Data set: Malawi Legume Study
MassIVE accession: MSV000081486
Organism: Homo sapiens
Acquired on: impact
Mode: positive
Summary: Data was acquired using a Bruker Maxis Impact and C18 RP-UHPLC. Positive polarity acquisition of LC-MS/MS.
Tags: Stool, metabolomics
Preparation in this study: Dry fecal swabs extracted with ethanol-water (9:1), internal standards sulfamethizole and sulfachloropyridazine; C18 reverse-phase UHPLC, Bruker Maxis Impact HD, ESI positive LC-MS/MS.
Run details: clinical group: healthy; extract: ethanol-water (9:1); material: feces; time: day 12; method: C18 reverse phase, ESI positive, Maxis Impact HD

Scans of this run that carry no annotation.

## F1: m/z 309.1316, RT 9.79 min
309.1320 ... 999, 307.1954 ... 65, 307.1566 ... 158, 307.1224 ... 197, 307.0719 ... 63,
270.2768 ... 101, 263.9544 ... 71, 260.8207 ... 55, 240.9946 ... 57, 237.1670 ... 71,
235.1295 ... 57, 211.0592 ... 71, 209.1053 ... 104, 195.9754 ... 68, 193.0841 ... 156,
184.8828 ... 49, 180.0727 ... 63, 87.9736 ... 74

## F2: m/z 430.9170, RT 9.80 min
429.3324 ... 138, 429.2826 ... 362, 429.2390 ... 47, 428.3063 ... 209, 387.9388 ... 57,
385.9467 ... 53, 345.2353 ... 47, 293.1089 ... 51, 241.0370 ... 47, 226.9525 ... 999,
184.8863 ... 51, 175.0781 ... 51, 168.0304 ... 47, 165.2035 ... 68, 158.9626 ... 219,
139.1115 ... 45, 117.9938 ... 49, 90.9763 ... 496

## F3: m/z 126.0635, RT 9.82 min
126.0658 ... 999, 124.0865 ... 459, 85.0761 ... 234, 85.0386 ... 137, 84.0536 ... 88

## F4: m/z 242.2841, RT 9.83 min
242.2866 ... 999, 227.1417 ... 59, 221.0127 ... 49, 197.0364 ... 57, 185.1010 ... 62,
184.8749 ... 57, 175.9494 ... 57, 163.0723 ... 64, 152.9647 ... 67, 133.0434 ... 54,
128.0561 ... 62, 126.0939 ... 62, 107.9684 ... 93, 90.9760 ... 59, 87.9808 ... 44

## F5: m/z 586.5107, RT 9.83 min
586.5147 ... 999, 584.5740 ... 175, 584.3969 ... 300, 583.3936 ... 385, 565.0323 ... 175,
542.9996 ... 175, 517.2612 ... 180, 496.9009 ... 175, 471.9495 ... 185, 416.2180 ... 200,
386.9727 ... 275, 369.9614 ... 175, 368.9502 ... 225, 354.7911 ... 175, 313.1195 ... 170,
292.9573 ... 255, 233.0249 ... 340, 226.9662 ... 205

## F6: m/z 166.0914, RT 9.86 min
149.0708 ... 22, 148.0870 ... 87, 125.0809 ... 170, 125.0316 ... 21, 124.0874 ... 999,
109.0733 ... 21, 107.0627 ... 68, 104.9850 ... 24, 93.0171 ... 22, 84.0463 ... 71,
81.0402 ... 25

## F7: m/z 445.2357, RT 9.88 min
445.2413 ... 999, 443.3304 ... 564, 443.2223 ... 127, 442.7318 ... 58, 399.2309 ... 171,
317.0927 ... 58, 287.2443 ... 63, 274.9337 ... 56, 263.9610 ... 121, 255.1189 ... 65,
233.9598 ... 56, 226.9549 ... 169, 215.9884 ... 58, 195.9737 ... 105, 139.0673 ... 54,
132.9855 ... 56, 90.9754 ... 79, 82.9471 ... 54

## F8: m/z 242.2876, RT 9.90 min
202.1357 ... 522, 201.1013 ... 658, 199.1200 ... 386, 195.9690 ... 999, 184.9839 ... 454,
182.0510 ... 386, 175.0624 ... 613, 173.9929 ... 363, 162.9855 ... 636, 125.0327 ... 568,
124.0877 ... 409, 107.9652 ... 522, 90.9754 ... 477, 90.9622 ... 522, 87.9781 ... 658

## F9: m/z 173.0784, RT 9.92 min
173.0778 ... 999, 131.0860 ... 85, 131.0654 ... 75, 130.0620 ... 85, 87.9735 ... 52

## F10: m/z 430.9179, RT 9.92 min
429.3710 ... 105, 429.3256 ... 309, 429.2859 ... 447, 429.1477 ... 80, 428.3671 ... 77,
428.3006 ... 262, 400.0180 ... 105, 371.0854 ... 66, 363.0037 ... 66, 362.9193 ... 69,
359.2002 ... 91, 237.9899 ... 77, 226.9495 ... 999, 216.9187 ... 121, 168.1127 ... 83,
158.9566 ... 174, 149.1296 ... 83, 90.9751 ... 381

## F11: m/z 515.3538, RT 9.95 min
515.3562 ... 999, 513.5103 ... 135, 513.2465 ... 91, 512.2303 ... 69, 387.0203 ... 62,
379.1729 ... 80, 331.9456 ... 115, 313.3230 ... 64, 309.1676 ... 75, 300.0366 ... 62,
263.9489 ... 119, 261.1623 ... 91, 226.9516 ... 126, 195.9676 ... 197, 181.0804 ... 73,
177.0896 ... 60, 158.9660 ... 106, 152.9718 ... 69

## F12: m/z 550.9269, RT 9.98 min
549.2692 ... 464, 548.5945 ... 857, 535.3831 ... 553, 531.2176 ... 589, 449.3413 ... 625,
351.1336 ... 625, 338.9426 ... 464, 298.0146 ... 500, 258.1307 ... 482, 243.9367 ... 500,
236.9527 ... 446, 235.0940 ... 535, 175.0976 ... 482, 158.9640 ... 750, 107.9695 ... 678,
104.0066 ... 517, 90.9788 ... 999, 80.9459 ... 553

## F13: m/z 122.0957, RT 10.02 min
122.0948 ... 999, 108.0588 ... 108

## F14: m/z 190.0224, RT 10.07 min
175.1090 ... 60, 174.0942 ... 81, 165.9867 ... 69, 162.1055 ... 84, 150.0654 ... 87,
149.9299 ... 63, 149.0759 ... 84, 148.0913 ... 90, 147.0828 ... 84, 147.0069 ... 84,
145.0204 ... 84, 130.0275 ... 57, 124.0867 ... 60, 122.0178 ... 48, 104.0074 ... 999,
87.9760 ... 362, 87.0167 ... 99, 84.0429 ... 63

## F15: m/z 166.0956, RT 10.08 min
166.0975 ... 999, 163.1620 ... 19, 151.0103 ... 21, 149.0833 ... 33, 126.0711 ... 35,
125.0741 ... 94, 124.0865 ... 823, 98.0701 ... 18, 97.0733 ... 23, 84.0438 ... 21,
83.0581 ... 43, 81.0423 ... 22, 80.0477 ... 25

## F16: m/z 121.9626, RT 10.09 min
122.0959 ... 999, 122.0704 ... 93, 121.9662 ... 725, 121.0749 ... 58, 120.9791 ... 53

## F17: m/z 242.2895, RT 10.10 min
242.2891 ... 999, 226.1086 ... 57, 216.1266 ... 72, 207.1312 ... 87, 195.9713 ... 108,
195.9568 ... 84, 188.1332 ... 57, 176.1222 ... 108, 176.0378 ... 72, 175.0331 ... 171,
173.9894 ... 90, 172.9844 ... 84, 163.1423 ... 54, 152.9615 ... 111, 143.1610 ... 51,
107.9656 ... 69, 90.9780 ... 123, 87.9738 ... 150

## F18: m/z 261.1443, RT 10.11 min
245.1320 ... 263, 218.1423 ... 231, 213.9809 ... 274, 193.0927 ... 442, 189.0956 ... 368,
175.1200 ... 263, 164.0916 ... 189, 158.9619 ... 368, 126.0277 ... 789, 109.0761 ... 263,
90.9751 ... 999, 87.9653 ... 274

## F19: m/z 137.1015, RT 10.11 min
121.0872 ... 485, 120.0596 ... 999

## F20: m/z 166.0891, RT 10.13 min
151.0060 ... 28, 149.1051 ... 25, 148.0861 ... 44, 125.0839 ... 125, 124.0867 ... 999,
124.0542 ... 48, 123.0915 ... 61, 107.0486 ... 34, 84.0420 ... 77, 83.0597 ... 21

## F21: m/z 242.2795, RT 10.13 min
242.2833 ... 999, 213.9836 ... 57, 188.1076 ... 46, 184.9991 ... 68, 175.9623 ... 90,
173.0818 ... 84, 172.9808 ... 71, 164.1377 ... 68, 163.0894 ... 52, 159.0778 ... 87,
132.0459 ... 52, 87.9720 ... 54

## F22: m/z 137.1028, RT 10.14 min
135.0680 ... 843, 97.0771 ... 562, 95.0600 ... 999

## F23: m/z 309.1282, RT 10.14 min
307.2529 ... 730, 307.1813 ... 412, 263.9622 ... 999, 249.1071 ... 349, 244.0338 ... 777,
237.1055 ... 508, 224.1001 ... 333, 221.1183 ... 365, 210.0989 ... 650, 210.0569 ... 476,
195.9271 ... 381, 181.0863 ... 460, 174.0615 ... 412, 173.9853 ... 396, 172.9814 ... 603,
169.0476 ... 476, 164.1023 ... 349, 123.0412 ... 381

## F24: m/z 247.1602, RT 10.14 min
247.1617 ... 58, 206.1383 ... 36, 204.1114 ... 33, 201.0345 ... 38, 199.9873 ... 33,
190.0264 ... 41, 189.0800 ... 36, 176.9955 ... 45, 163.9892 ... 48, 163.0950 ... 36,
148.1155 ... 48, 148.0868 ... 112, 147.1224 ... 41, 147.0424 ... 36, 125.0904 ... 101,
124.0867 ... 999, 109.9666 ... 34

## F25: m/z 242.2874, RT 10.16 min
242.2858 ... 999, 226.1580 ... 36, 195.9733 ... 70, 175.9340 ... 27, 173.9872 ... 30,
151.9805 ... 24, 107.9686 ... 30, 90.9742 ... 63, 85.1001 ... 36

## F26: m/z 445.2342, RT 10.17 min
443.3359 ... 999, 443.2363 ... 129, 419.9425 ... 76, 416.0410 ... 70, 354.1698 ... 70,
331.9124 ... 70, 324.1597 ... 70, 263.9603 ... 114, 255.9258 ... 64, 213.9841 ... 117,
195.9704 ... 264, 184.8917 ... 70, 176.0312 ... 64, 172.9765 ... 67, 159.0197 ... 88,
130.9806 ... 73, 91.9800 ... 70, 80.9460 ... 73

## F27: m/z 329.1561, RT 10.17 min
329.1594 ... 999, 327.3817 ... 90, 327.2240 ... 85, 308.7238 ... 65, 262.9354 ... 96,
255.1257 ... 76, 213.9767 ... 65, 195.9694 ... 183, 193.9935 ... 82, 190.8966 ... 90,
166.0970 ... 99, 161.0238 ... 79, 158.9626 ... 325, 124.0364 ... 65, 113.1320 ... 76,
90.9759 ... 550, 87.9767 ... 82, 87.0418 ... 76

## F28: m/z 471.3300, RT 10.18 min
471.3264 ... 999, 401.1847 ... 128, 391.2634 ... 87, 380.9035 ... 101, 343.2184 ... 83,
337.0998 ... 173, 335.0348 ... 83, 309.1007 ... 83, 281.1180 ... 83, 268.9481 ... 87,
233.0256 ... 80, 198.0335 ... 94, 182.9838 ... 83, 175.0229 ... 90, 148.0080 ... 87,
125.0225 ... 90, 112.9228 ... 111, 80.0260 ... 101

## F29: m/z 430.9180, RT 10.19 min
429.2802 ... 382, 429.1868 ... 108, 428.3046 ... 182, 428.2447 ... 97, 413.3201 ... 51,
361.1671 ... 67, 360.1697 ... 94, 295.8951 ... 55, 287.1868 ... 53, 227.9589 ... 87,
226.9498 ... 999, 226.9139 ... 101, 203.1066 ... 55, 195.9742 ... 51, 159.0142 ... 53,
158.9617 ... 251, 107.0623 ... 58, 90.9756 ... 311

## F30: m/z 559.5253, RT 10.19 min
559.5213 ... 999, 557.5414 ... 70, 557.2939 ... 103, 557.2598 ... 76, 556.3837 ... 81,
517.9778 ... 67, 516.3167 ... 74, 490.9911 ... 88, 378.9169 ... 67, 295.8934 ... 74,
259.0081 ... 70, 226.9568 ... 112, 195.9686 ... 168, 162.9980 ... 83, 158.9636 ... 144,
157.1235 ... 81, 154.1626 ... 67, 90.9775 ... 112

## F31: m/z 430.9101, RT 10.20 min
429.2824 ... 254, 429.2047 ... 116, 428.3033 ... 175, 367.1837 ... 42, 366.2984 ... 45,
343.2025 ... 41, 285.9406 ... 47, 277.9984 ... 50, 249.1117 ... 47, 227.9641 ... 95,
226.9509 ... 999, 213.9839 ... 42, 190.1696 ... 55, 161.0175 ... 42, 158.9630 ... 254,
140.0479 ... 41, 105.0009 ... 44, 90.9759 ... 164

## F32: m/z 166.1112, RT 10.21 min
150.0549 ... 32, 149.0890 ... 29, 148.0868 ... 109, 125.0834 ... 99, 124.0860 ... 999,
123.0882 ... 22, 122.0076 ... 21, 119.0582 ... 23, 107.0597 ... 72, 81.0409 ... 23

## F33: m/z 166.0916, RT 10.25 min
151.0105 ... 28, 149.0877 ... 28, 148.0905 ... 58, 125.0725 ... 118, 124.0867 ... 999,
108.0075 ... 30, 107.0615 ... 36, 83.0583 ... 45, 82.0651 ... 21, 82.0265 ... 25

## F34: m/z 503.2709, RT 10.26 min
501.3796 ... 513, 501.3348 ... 789, 501.2143 ... 460, 457.2702 ... 999, 432.3098 ... 447,
399.2215 ... 486, 387.0191 ... 355, 357.1976 ... 329, 233.0179 ... 368, 226.9519 ... 946,
193.0827 ... 460, 184.8933 ... 355, 172.9766 ... 381, 170.0325 ... 368, 151.0057 ... 368,
147.0147 ... 421, 123.0420 ... 342, 83.0570 ... 368

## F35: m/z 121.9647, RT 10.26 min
121.9646 ... 999, 107.0631 ... 51, 96.0656 ... 59, 83.0582 ... 70

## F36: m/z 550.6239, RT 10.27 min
550.6288 ... 999, 548.4346 ... 51, 547.3817 ... 49, 533.1324 ... 43, 481.2192 ... 46,
345.2540 ... 63, 343.2267 ... 57, 311.1481 ... 38, 299.3367 ... 40, 298.3481 ... 70,
277.1834 ... 44, 227.9878 ... 43, 226.9505 ... 44, 175.1311 ... 47, 168.0363 ... 43,
158.9619 ... 40, 123.0436 ... 44, 90.9766 ... 179

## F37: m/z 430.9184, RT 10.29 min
429.2908 ... 399, 429.2137 ... 118, 429.1703 ... 51, 428.3043 ... 91, 365.0262 ... 75,
319.2328 ... 53, 303.9782 ... 47, 295.8913 ... 51, 294.9416 ... 55, 285.0952 ... 47,
285.0486 ... 85, 226.9529 ... 999, 194.1274 ... 73, 165.0530 ... 45, 158.9642 ... 409,
119.0069 ... 45, 90.9776 ... 247, 80.9391 ... 53

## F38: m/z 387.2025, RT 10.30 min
387.1974 ... 999, 385.2842 ... 216, 385.2550 ... 363, 385.2047 ... 129, 383.3418 ... 103,
369.2768 ... 57, 341.1906 ... 158, 269.0775 ... 67, 259.0052 ... 67, 251.1177 ... 62,
181.0851 ... 124, 169.0354 ... 62, 168.0289 ... 73, 137.0644 ... 55, 123.0151 ... 57,
90.9767 ... 60, 87.9806 ... 90, 82.9417 ... 55

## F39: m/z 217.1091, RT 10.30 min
189.1132 ... 139, 176.1227 ... 460, 173.9818 ... 217, 90.9777 ... 999, 82.9433 ... 208,
80.9466 ... 703

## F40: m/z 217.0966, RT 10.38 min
215.0916 ... 247, 173.9961 ... 543, 162.1023 ... 345, 159.0599 ... 444, 158.0930 ... 321,
147.9974 ... 234, 143.0710 ... 333, 135.0928 ... 333, 134.1054 ... 308, 123.0277 ... 345,
121.0900 ... 259, 98.9995 ... 210, 98.0670 ... 234, 90.9774 ... 764, 82.9451 ... 999,
80.9475 ... 851

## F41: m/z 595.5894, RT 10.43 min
593.3521 ... 148, 593.2947 ... 144, 574.5720 ... 148, 528.9751 ... 174, 505.9347 ... 268,
504.9240 ... 999, 436.9512 ... 288, 399.9337 ... 248, 368.9541 ... 553, 331.9453 ... 211,
263.9583 ... 319, 235.9638 ... 587, 226.9512 ... 442, 213.9761 ... 184, 195.9697 ... 607,
190.0194 ... 164, 158.9615 ... 168, 90.9758 ... 168

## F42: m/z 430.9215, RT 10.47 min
429.3290 ... 87, 429.2822 ... 534, 428.3266 ... 83, 428.2940 ... 76, 320.9921 ... 50,
303.9536 ... 44, 296.9909 ... 44, 294.9409 ... 74, 272.1312 ... 50, 263.9578 ... 46,
245.0997 ... 48, 226.9524 ... 999, 213.0062 ... 48, 169.0446 ... 50, 160.9711 ... 46,
158.9651 ... 139, 90.9963 ... 74, 90.9759 ... 214

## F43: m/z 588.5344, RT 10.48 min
588.5415 ... 999, 585.3652 ... 50, 494.8975 ... 45, 473.3808 ... 49, 461.2085 ... 49,
401.2224 ... 47, 386.9741 ... 56, 368.9562 ... 86, 365.0047 ... 50, 352.8902 ... 70,
328.9349 ... 49, 275.9016 ... 43, 263.9758 ... 45, 226.9507 ... 100, 206.1425 ... 42,
195.9702 ... 81, 177.1229 ... 70, 140.0732 ... 50

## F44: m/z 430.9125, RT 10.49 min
429.3210 ... 137, 429.2837 ... 634, 429.2292 ... 93, 428.9880 ... 67, 428.3063 ... 228,
360.9808 ... 75, 347.2928 ... 63, 347.1400 ... 59, 294.9762 ... 59, 294.9450 ... 83,
293.2166 ... 63, 293.1809 ... 87, 230.9844 ... 59, 226.9510 ... 999, 158.9643 ... 329,
101.0688 ... 59, 90.9770 ... 208, 87.9780 ... 59

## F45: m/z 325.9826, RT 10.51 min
324.2277 ... 71, 298.9807 ... 71, 293.1476 ... 74, 268.1806 ... 63, 237.1120 ... 68,
223.0963 ... 55, 215.0958 ... 60, 195.9727 ... 96, 191.8999 ... 57, 191.0599 ... 57,
190.0230 ... 139, 173.9988 ... 76, 171.9988 ... 68, 165.0586 ... 82, 158.9619 ... 360,
105.0067 ... 63, 90.9758 ... 999, 87.9762 ... 123

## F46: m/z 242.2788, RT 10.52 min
226.1856 ... 428, 203.1300 ... 410, 197.9852 ... 339, 196.0229 ... 375, 195.9710 ... 446,
172.9804 ... 393, 171.0024 ... 410, 143.0605 ... 410, 125.0809 ... 553, 107.9692 ... 410,
90.9747 ... 999, 86.1017 ... 517
